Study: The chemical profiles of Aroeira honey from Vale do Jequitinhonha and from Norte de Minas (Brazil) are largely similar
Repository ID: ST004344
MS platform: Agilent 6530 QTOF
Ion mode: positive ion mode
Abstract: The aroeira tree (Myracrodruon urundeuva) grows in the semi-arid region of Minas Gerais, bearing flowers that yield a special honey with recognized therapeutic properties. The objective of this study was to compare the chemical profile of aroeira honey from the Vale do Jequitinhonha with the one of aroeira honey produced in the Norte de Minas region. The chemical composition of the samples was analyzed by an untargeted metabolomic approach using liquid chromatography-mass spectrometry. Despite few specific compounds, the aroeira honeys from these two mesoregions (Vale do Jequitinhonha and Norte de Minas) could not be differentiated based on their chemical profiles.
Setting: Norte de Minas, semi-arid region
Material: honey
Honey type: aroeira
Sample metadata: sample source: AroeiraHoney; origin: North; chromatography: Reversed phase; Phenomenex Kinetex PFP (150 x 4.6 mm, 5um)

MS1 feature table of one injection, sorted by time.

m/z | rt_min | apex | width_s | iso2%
220.098 | 6.25 | 3.4e3 | 4 | -
368.134 | 6.25 | 3.2e3 | 4 | -
274.108 | 6.25 | 2.9e3 | 5 | -
450.174 | 6.25 | 1.9e3 | 13 | -
414.271 | 6.25 | 1.6e3 | 13 | -
330.142 | 6.25 | 1.5e3 | 8 | -
194.118 | 6.26 | 3.4e3 | 26 | -
282.134 | 6.26 | 2.2e3 | 12 | -
166.086 | 6.26 | 2.0e3 | 5 | -
320.117 | 6.26 | 1.3e3 | 8 | -
146.097 | 6.26 | 1.3e3 | 4 | -
399.149 | 6.26 | 1.2e3 | 6 | -
473.127 | 6.28 | 3.3e3 | 7 | -
130.065 | 6.28 | 2.0e3 | 5 | -
178.088 | 6.28 | 1.5e3 | 4 | -
283.079 | 6.29 | 2.9e3 | 5 | -
153.051 | 6.29 | 1.8e3 | 4 | -
140.958 | 6.29 | 1.4e3 | 22 | -
414.268 | 6.29 | 1.4e3 | 8 | -
216.980 | 6.29 | 1.3e3 | 8 | -
329.081 | 6.29 | 2.9e3 | 3 | -
126.968 | 6.29 | 1.5e3 | 22 | -
265.025 | 6.29 | 1.5e3 | 21 | -
382.147 | 6.29 | 1.5e3 | 25 | -
132.083 | 6.29 | 1.5e3 | 6 | -
304.120 | 6.30 | 2.5e3 | 5 | -
442.173 | 6.30 | 1.7e3 | 8 | -
320.112 | 6.30 | 1.5e3 | 4 | -
542.188 | 6.30 | 1.3e3 | 23 | -
428.144 | 6.30 | 1.2e3 | 7 | -
522.159 | 6.31 | 1.6e3 | 3 | -
339.155 | 6.32 | 1.4e3 | 8 | -
232.098 | 6.33 | 2.1e3 | 11 | -
166.960 | 6.33 | 1.4e3 | 10 | -
325.089 | 6.34 | 1.4e3 | 19 | -
323.159 | 6.34 | 2.8e3 | 5 | -
313.173 | 6.34 | 1.2e3 | 5 | -
180.102 | 6.35 | 1.8e3 | 5 | -
163.076 | 6.36 | 2.7e3 | 4 | -
320.133 | 6.36 | 2.4e3 | 6 | -
358.150 | 6.36 | 2.0e3 | 28 | -
343.011 | 6.37 | 3.8e3 | 4 | -
164.986 | 6.37 | 3.0e3 | 4 | -
378.988 | 6.37 | 1.8e3 | 5 | -
136.991 | 6.37 | 1.6e3 | 7 | -
482.188 | 6.37 | 1.3e3 | 6 | -
373.045 | 6.38 | 3.7e3 | 4 | -
343.100 | 6.38 | 2.2e3 | 6 | -
164.023 | 6.38 | 2.1e3 | 3 | -
303.108 | 6.38 | 1.5e3 | 5 | -
425.017 | 6.38 | 1.3e3 | 5 | -
363.015 | 6.39 | 1.7e3 | 5 | -
122.097 | 6.41 | 3.5e3 | 6 | -
121.029 | 6.41 | 2.6e3 | 4 | -
391.284 | 6.41 | 2.2e3 | 8 | -
161.062 | 6.41 | 1.7e3 | 5 | -
279.163 | 6.41 | 1.2e3 | 7 | -
352.140 | 6.42 | 1.9e3 | 7 | -
297.239 | 6.42 | 1.6e3 | 11 | -
306.135 | 6.42 | 1.6e3 | 5 | -
315.158 | 6.42 | 1.5e3 | 14 | -
240.124 | 6.43 | 4.6e3 | 4 | -
380.134 | 6.43 | 2.9e3 | 19 | -
366.119 | 6.43 | 2.3e3 | 6 | -
283.080 | 6.43 | 1.7e3 | 5 | -
314.097 | 6.43 | 1.5e3 | 4 | -
296.113 | 6.43 | 1.3e3 | 7 | -
369.140 | 6.43 | 1.2e3 | 4 | -
412.160 | 6.44 | 2.0e3 | 8 | -
253.071 | 6.44 | 1.8e3 | 4 | -
114.128 | 6.44 | 1.6e3 | 5 | -
160.134 | 6.44 | 1.6e3 | 4 | -
271.084 | 6.44 | 1.5e3 | 5 | -
500.212 | 6.45 | 5.0e3 | 18 | -
138.964 | 6.45 | 1.8e3 | 19 | -
288.141 | 6.45 | 1.2e3 | 4 | -
236.092 | 6.45 | 3.5e3 | 5 | -
139.040 | 6.45 | 2.5e3 | 4 | -
119.050 | 6.45 | 1.3e3 | 9 | -
525.173 | 6.46 | 2.4e3 | 24 | -
337.178 | 6.46 | 1.4e3 | 2 | -
323.161 | 6.46 | 1.2e3 | 6 | -
438.176 | 6.46 | 1.2e3 | 9 | -
294.130 | 6.47 | 5.2e3 | 9 | -
118.918 | 6.47 | 2.7e3 | 7 | -
491.131 | 6.47 | 1.6e3 | 3 | -
323.076 | 6.47 | 1.5e3 | 12 | -
325.089 | 6.47 | 1.3e3 | 6 | -
420.125 | 6.47 | 1.3e3 | 3 | -
117.057 | 6.47 | 1.3e3 | 6 | -
162.130 | 6.47 | 1.2e3 | 46 | -
384.165 | 6.48 | 2.0e3 | 7 | -
445.132 | 6.48 | 1.8e3 | 4 | -
450.175 | 6.48 | 1.7e3 | 10 | -
382.149 | 6.48 | 1.3e3 | 8 | -
325.052 | 6.48 | 1.2e3 | 7 | -
652.245 | 6.50 | 4.6e3 | 11 | -
178.123 | 6.50 | 2.2e3 | 14 | -
464.063 | 6.50 | 2.1e3 | 12 | -
388.081 | 6.50 | 1.6e3 | 8 | -
